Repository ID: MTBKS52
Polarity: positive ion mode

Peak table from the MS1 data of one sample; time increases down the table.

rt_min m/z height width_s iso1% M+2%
17.44 490.422 2.8e1 6 - -
17.45 584.585 5.9e1 8 - -
17.45 535.483 5.7e1 14 - -
17.45 689.652 5.0e1 5 - -
17.45 525.507 4.7e1 4 - -
17.45 478.433 3.6e1 6 - -
17.45 519.449 3.5e1 11 - -
17.45 742.699 3.5e1 3 - -
17.45 600.537 7.2e1 14 - -
17.45 496.468 6.9e1 13 - -
17.45 469.919 5.6e1 7 - -
17.45 572.490 5.2e1 4 - -
17.45 613.515 4.2e1 4 - -
17.45 509.468 4.1e1 5 - -
17.45 838.823 4.1e1 9 - -
17.45 441.297 3.0e1 6 - -
17.45 456.444 1.8e1 7 - -
17.45 102.125 1.6e1 4 - -
17.46 601.522 7.5e1 9 - -
17.46 663.632 6.5e1 3 - -
17.46 694.685 5.6e1 7 - -
17.46 413.264 5.5e1 17 - -
17.46 498.487 5.2e1 13 - -
17.46 146.979 3.8e1 3 - -
17.46 466.425 2.6e1 3 - -
17.46 470.465 2.2e1 3 - -
17.46 743.489 2.1e1 10 - -
17.47 549.495 6.6e1 6 - -
17.47 570.570 6.2e1 6 - -
17.47 537.499 6.1e1 14 - -
17.47 508.473 5.8e1 5 - -
17.47 399.297 5.1e1 8 - -
17.47 685.623 4.9e1 5 - -
17.47 530.457 3.7e1 4 - -
17.47 762.752 2.5e1 7 - -
17.47 186.146 2.1e1 7 - -
17.47 357.258 1.8e1 3 - -
17.47 1006.718 1.8e1 5 - -
17.47 462.398 1.5e1 6 - -
17.48 520.463 6.1e1 5 - -
17.48 599.512 5.3e1 8 - -
17.48 129.989 4.5e1 6 - -
17.48 697.624 3.9e1 11 - -
17.48 640.538 3.8e1 5 - -
17.48 530.825 2.7e1 4 - -
17.49 615.534 7.0e1 6 - -
17.49 702.843 6.6e1 5 - -
17.49 539.519 6.2e1 4 - -
17.49 597.606 6.1e1 6 - -
17.49 687.632 5.0e1 4 - -
17.49 513.508 2.4e1 7 - -
17.50 730.695 4.3e1 11 - -
17.50 559.477 4.1e1 9 - -
17.50 722.716 4.0e1 7 - -
17.50 542.549 3.9e1 10 - -
17.50 149.928 1.9e1 7 - -
17.50 561.497 6.9e1 11 - -
17.50 668.625 6.2e1 5 - -
17.50 545.463 4.6e1 5 - -
17.50 639.542 3.5e1 4 - -
17.50 478.425 2.6e1 3 - -
17.50 841.770 2.1e1 4 - -
17.50 147.930 2.0e1 17 - -
17.50 750.510 1.9e1 9 - -
17.50 467.435 1.9e1 3 - -
17.51 589.529 7.2e1 4 - -
17.51 712.650 4.8e1 5 57 -
17.51 542.540 3.9e1 8 - -
17.51 727.658 3.2e1 4 - -
17.52 661.620 7.7e1 18 - -
17.52 558.478 5.8e1 16 - -
17.52 555.544 5.1e1 5 - -
17.52 518.452 4.4e1 13 - -
17.52 705.682 4.3e1 4 - -
17.52 802.774 3.8e1 4 - -
17.52 504.436 3.7e1 9 - -
17.52 507.452 2.6e1 4 - -
17.52 313.230 2.3e1 6 - -
17.52 429.299 1.9e1 4 - -
17.53 575.509 7.7e1 13 - -
17.53 556.558 5.5e1 7 - -
17.53 669.583 5.2e1 12 - -
17.53 718.699 5.1e1 5 - -
17.53 613.525 5.0e1 3 - -
17.53 726.664 3.3e1 2 - -
17.53 766.719 2.4e1 5 - -
17.53 456.437 1.9e1 5 - -
17.54 551.520 6.9e1 6 - -
17.54 583.571 5.8e1 6 - -
17.54 802.761 5.4e1 6 - -
17.54 714.653 5.3e1 4 - -
17.54 521.472 4.7e1 4 - -
17.54 528.527 3.9e1 8 - -
17.54 511.475 3.3e1 5 - -
17.54 514.519 2.9e1 6 - -
17.54 462.840 2.5e1 6 - -
17.55 685.429 7.3e1 6 - -
17.55 657.590 6.6e1 6 - -
17.55 586.510 6.5e1 15 - -
17.55 714.665 6.5e1 17 - -
17.55 627.544 6.2e1 4 - -
17.55 406.314 4.4e1 6 - -
17.55 710.640 4.4e1 4 - -
17.55 663.453 4.3e1 4 - -
17.55 571.465 3.5e1 4 - -
17.55 497.474 3.1e1 7 - -
17.55 583.464 2.7e1 3 - -
17.56 629.557 7.2e1 11 - -
17.56 480.435 3.8e1 7 - -
17.56 683.609 3.6e1 5 - -
17.56 741.665 2.4e1 5 - -
17.56 442.433 1.6e1 4 - -
17.56 631.575 7.3e1 12 - -
17.56 560.497 6.8e1 9 - -
17.56 561.494 5.6e1 9 - -
17.56 573.487 5.3e1 8 - -
17.56 547.487 4.7e1 6 - -
17.56 484.473 4.1e1 6 - -
17.56 541.536 4.0e1 8 - -
17.56 545.455 3.2e1 6 - -
17.56 385.266 1.9e1 6 - -
17.56 170.091 1.3e1 6 - -
17.57 656.587 7.5e1 19 - -
17.57 531.438 5.7e1 5 - -
17.57 744.725 4.5e1 6 - -
17.57 338.332 3.6e1 4 - -
17.57 527.511 3.4e1 6 - -
17.57 773.761 3.0e1 3 - -
17.57 737.710 2.2e1 5 - -
17.57 102.086 1.8e1 6 - -
17.58 663.629 7.3e1 3 - -
17.58 657.579 6.5e1 16 - -
17.58 549.504 5.3e1 6 - -
17.58 668.591 4.8e1 5 - -
17.59 601.516 6.5e1 7 - -
17.59 611.592 6.2e1 3 - -
17.59 655.577 5.4e1 4 - -
17.59 712.636 5.1e1 4 - -
17.60 722.685 3.6e1 3 - -
17.61 100.110 3.3e1 3 - -
17.61 571.464 3.3e1 3 - -
17.61 530.824 3.0e1 12 - -
17.61 750.767 2.8e1 4 - -
17.61 666.532 2.3e1 5 - -
17.61 515.874 1.7e1 3 - -
17.61 802.775 5.3e1 3 - -
17.61 740.685 2.9e1 5 - -
17.61 486.488 1.9e1 5 - -
17.62 640.567 6.5e1 4 - -
17.62 870.762 4.9e1 11 - -
17.62 547.475 4.5e1 4 - -
17.63 688.632 6.3e1 3 - -
17.63 605.885 5.3e1 12 - -
17.63 490.429 2.3e1 4 - -
17.63 719.837 1.9e1 5 - -
17.64 682.613 5.3e1 10 - -
17.64 741.857 4.7e1 11 - -
17.64 718.691 4.7e1 5 - -
17.64 877.812 4.0e1 8 - -
17.64 498.490 3.9e1 3 - -
17.64 945.824 3.3e1 4 - -
17.64 1450.690 2.9e1 6 - -
17.64 294.932 2.7e1 5 - -
17.65 802.764 6.4e1 8 - -
17.65 469.912 5.9e1 18 - -
17.65 1314.709 4.7e1 6 - -
17.65 666.797 4.4e1 4 - -
17.65 1074.697 3.9e1 6 - -
17.65 742.674 3.3e1 4 - -
17.66 1178.741 7.4e1 7 - -
17.66 694.675 7.2e1 2 - -
17.66 938.742 5.2e1 4 - -
17.66 599.509 4.3e1 4 - -
17.66 573.494 4.2e1 4 - -
17.66 1149.764 2.6e1 11 - -
17.66 504.427 2.3e1 4 - -
17.67 1246.724 5.6e1 7 - -
17.67 702.657 5.5e1 5 64 -
17.67 597.593 5.0e1 5 - -
17.67 870.755 4.6e1 5 - -
17.67 1382.686 4.3e1 6 - -
17.67 774.711 3.6e1 4 - -
17.67 804.794 2.1e1 7 - -
17.67 1059.746 1.9e1 5 - -
17.67 574.509 6.4e1 7 - -
17.67 546.483 5.5e1 8 - -
17.67 945.798 5.3e1 3 - -
17.67 673.866 5.2e1 5 - -
17.67 689.638 4.8e1 3 - -
17.67 839.801 2.9e1 7 - -
17.67 796.733 2.8e1 5 - -
17.67 1278.680 2.7e1 11 - -
17.67 567.887 2.4e1 4 - -
17.68 704.682 7.6e1 4 - -
17.68 734.765 7.0e1 10 - -
17.68 675.625 6.4e1 8 - -
17.68 611.614 5.2e1 3 - -
17.68 809.842 4.9e1 12 - -
17.68 728.675 4.6e1 4 - -
17.68 532.466 4.3e1 5 - -
17.68 655.563 4.1e1 8 - -
17.68 683.587 3.5e1 4 - -
17.68 468.437 2.5e1 6 - -
17.69 668.617 6.3e1 4 - -
17.69 1142.697 3.7e1 5 - -
17.69 707.675 3.5e1 5 - -
17.69 413.263 3.5e1 6 - -
17.69 517.420 2.9e1 7 - -
17.69 1081.772 2.8e1 6 - -
17.69 693.578 2.4e1 5 - -
17.69 650.835 2.3e1 6 - -
17.70 684.616 5.3e1 9 - -
17.70 557.467 4.6e1 6 - -
17.70 529.427 3.3e1 7 - -
17.70 750.748 3.1e1 6 - -
17.70 1315.710 1.6e1 4 - -
17.71 572.499 5.3e1 4 - -
17.71 570.576 4.8e1 9 - -
17.71 1006.725 4.6e1 7 - -
17.71 1210.682 3.1e1 6 - -
17.71 694.472 2.6e1 5 - -
17.71 514.854 2.2e1 6 - -
17.71 854.784 1.8e1 6 - -
17.71 686.421 1.6e1 3 - -
17.72 526.523 6.7e1 3 - -
17.72 561.501 5.5e1 6 - -
17.72 639.626 5.4e1 7 - -
17.72 541.539 3.9e1 4 - -
17.72 570.475 3.3e1 2 - -
17.72 493.434 2.4e1 11 - -
17.72 766.718 2.3e1 6 - -
17.72 663.637 7.0e1 9 - -
17.72 551.523 6.6e1 6 - -
17.72 613.531 5.0e1 7 - -
17.72 498.482 4.3e1 5 - -
17.72 545.470 3.9e1 4 - -
17.72 1314.726 3.6e1 5 - -
17.72 507.446 3.3e1 6 - -
17.72 452.399 2.0e1 5 - -
17.72 663.427 1.5e1 3 - -
17.73 577.527 7.7e1 5 - -
17.73 575.503 6.3e1 9 - -
17.73 700.654 6.1e1 4 - -
17.73 401.926 4.4e1 9 - -
17.73 413.255 3.9e1 6 - -
17.73 507.453 2.7e1 4 - -
17.73 338.331 2.7e1 8 - -
17.73 476.414 2.2e1 4 - -
17.74 539.519 7.1e1 5 - -
17.74 680.676 6.1e1 6 - -
17.74 587.509 5.3e1 15 - -
17.74 625.628 4.2e1 8 - -
17.74 710.643 4.1e1 3 - -
17.74 722.729 3.4e1 10 - -
17.74 945.808 2.8e1 6 - -
17.74 481.446 2.5e1 4 - -
17.74 871.749 2.1e1 6 - -
17.74 763.479 2.0e1 3 - -
17.74 582.850 1.7e1 3 - -
17.75 615.545 7.4e1 8 - -
17.75 563.517 6.9e1 10 - -
17.75 698.627 5.4e1 5 - -
17.75 506.449 4.5e1 5 - -
17.75 521.465 3.8e1 8 - -
17.75 570.589 3.6e1 5 - -
17.75 505.429 2.7e1 5 - -
17.75 446.882 2.2e1 5 - -
17.76 642.573 7.1e1 15 - -
17.76 599.514 5.8e1 3 - -
17.76 573.490 5.7e1 5 - -
17.76 641.562 5.6e1 7 - -
17.76 732.712 4.7e1 7 - -
17.76 494.452 4.5e1 9 - -
17.76 685.613 4.5e1 15 - -
17.76 685.427 3.9e1 3 - -
17.76 506.459 3.8e1 4 - -
17.76 544.473 3.5e1 9 - -
17.76 484.470 3.3e1 3 - -
17.76 803.770 2.5e1 10 - -
17.76 569.433 2.0e1 6 - -
17.76 483.461 1.9e1 4 - -
17.77 551.511 7.0e1 10 - -
17.77 525.507 5.4e1 8 - -
17.77 626.619 5.3e1 4 - -
17.78 522.487 7.3e1 6 - -
17.78 575.514 7.1e1 4 - -
17.78 643.570 6.9e1 13 - -
17.78 537.491 5.4e1 5 - -
17.78 496.463 5.0e1 8 - -
17.78 724.667 4.5e1 3 - -
17.78 406.320 4.1e1 3 - -
17.78 545.456 3.3e1 2 - -
17.78 743.666 2.8e1 4 - -
17.78 787.812 1.8e1 4 - -
17.78 670.599 7.4e1 15 - -
17.79 704.667 7.2e1 6 - -
17.79 508.469 5.4e1 8 - -
17.82 107.959 5.4e1 4 - -
17.82 313.896 5.4e1 3 - -
17.82 117.959 5.4e1 3 - -
17.83 462.814 7.5e1 3 - -
17.83 375.778 6.4e1 4 - -
17.83 410.779 5.6e1 3 - -
17.83 265.861 4.5e1 4 - -
17.83 389.802 3.4e1 4 - -
17.83 178.989 4.6e1 5 - -
17.83 520.715 1.8e1 6 - -
17.84 275.877 7.6e1 3 - -
17.84 169.975 7.1e1 9 - -
17.84 239.883 5.8e1 6 - -
17.84 163.986 3.1e1 7 - -
17.85 147.965 6.3e1 5 - -
17.85 420.776 5.8e1 7 - -
17.86 434.699 3.3e1 5 - -
17.86 521.711 3.0e1 3 - -
17.86 108.963 2.3e1 5 - -
17.86 330.792 2.0e1 3 - -
17.86 325.821 1.6e1 2 - -
17.86 136.457 1.4e1 3 - -
17.87 253.900 4.1e1 4 - -
17.87 144.982 3.2e1 2 - -
17.87 124.954 2.0e1 6 - -
17.88 165.980 6.0e1 6 - -
17.88 294.859 3.8e1 5 - -
17.88 183.977 3.6e1 3 - -
17.88 341.807 2.4e1 4 - -
17.89 491.688 1.7e1 5 - -
17.89 293.849 5.8e1 4 - -
17.89 294.850 5.6e1 3 - -
17.89 391.781 3.1e1 3 - -
17.89 129.949 2.9e1 4 - -
17.89 253.828 2.4e1 4 - -
17.89 556.674 2.2e1 4 - -
17.89 406.788 1.5e1 5 - -
17.90 174.950 6.0e1 5 - -
17.90 201.975 5.4e1 5 - -
17.90 127.965 1.6e1 5 - -
17.91 117.932 3.2e1 5 - -
17.91 277.861 2.6e1 3 - -
17.91 475.712 2.0e1 4 - -
17.92 287.879 6.8e1 6 - -
17.92 112.954 5.9e1 10 - -
17.92 408.779 5.3e1 7 - -
17.92 304.877 4.2e1 5 - -
17.92 110.516 4.1e1 16 - -
17.92 137.985 2.0e1 8 - -
17.92 102.504 1.9e1 3 - -
17.92 122.962 1.5e1 7 - -
17.93 299.890 3.6e1 8 - -
17.94 256.888 2.8e1 5 - -
17.94 109.017 2.7e1 7 - -
17.94 470.755 1.6e1 4 - -
17.94 112.957 6.6e1 15 - -
17.94 171.990 6.6e1 7 - -
17.94 144.978 5.2e1 10 - -
17.94 146.976 3.6e1 7 - -
17.94 137.956 1.4e1 6 - -
17.95 136.453 2.0e1 5 - -
17.95 539.704 1.6e1 5 - -
17.95 148.467 1.6e1 10 - -
17.95 121.955 1.1e1 3 - -
17.96 236.942 4.2e1 8 - -
17.96 127.454 2.6e1 11 - -
17.96 457.737 1.1e1 3 - -
17.97 404.784 1.6e1 5 - -
17.97 174.444 1.4e1 7 - -
17.98 185.955 6.8e1 10 - -
17.98 210.919 6.8e1 4 - -
17.98 171.988 5.8e1 9 - -
17.98 309.837 2.6e1 9 - -
17.98 195.916 1.8e1 5 - -
17.98 456.757 1.6e1 5 - -
17.98 605.654 1.5e1 5 - -
17.99 386.821 5.4e1 7 - -
17.99 155.986 3.7e1 4 - -
17.99 486.744 3.0e1 4 - -
17.99 455.757 3.0e1 4 - -
17.99 133.966 2.8e1 7 - -
17.99 163.980 2.2e1 3 - -
17.99 500.745 1.9e1 8 - -
17.99 650.614 1.2e1 4 - -
17.99 112.011 3.5e1 12 - -
17.99 136.459 1.7e1 4 - -
17.99 238.935 1.6e1 5 - -
18.00 223.906 3.5e1 6 - -
18.00 140.953 1.8e1 3 - -
18.00 124.957 1.3e1 6 - -
18.01 503.740 2.7e1 7 - -
18.01 131.925 2.1e1 9 - -
18.01 307.838 1.6e1 5 - -
18.01 129.947 1.2e1 9 - -
18.02 414.734 5.8e1 6 - -
18.02 339.826 2.0e1 5 - -
18.02 136.455 1.7e1 7 - -
18.03 293.837 5.9e1 7 - -
18.03 125.467 3.3e1 5 - -
18.03 185.910 2.3e1 8 - -
18.04 293.841 6.3e1 7 - -
18.04 455.750 3.4e1 3 - -
18.05 111.968 7.6e1 7 - -
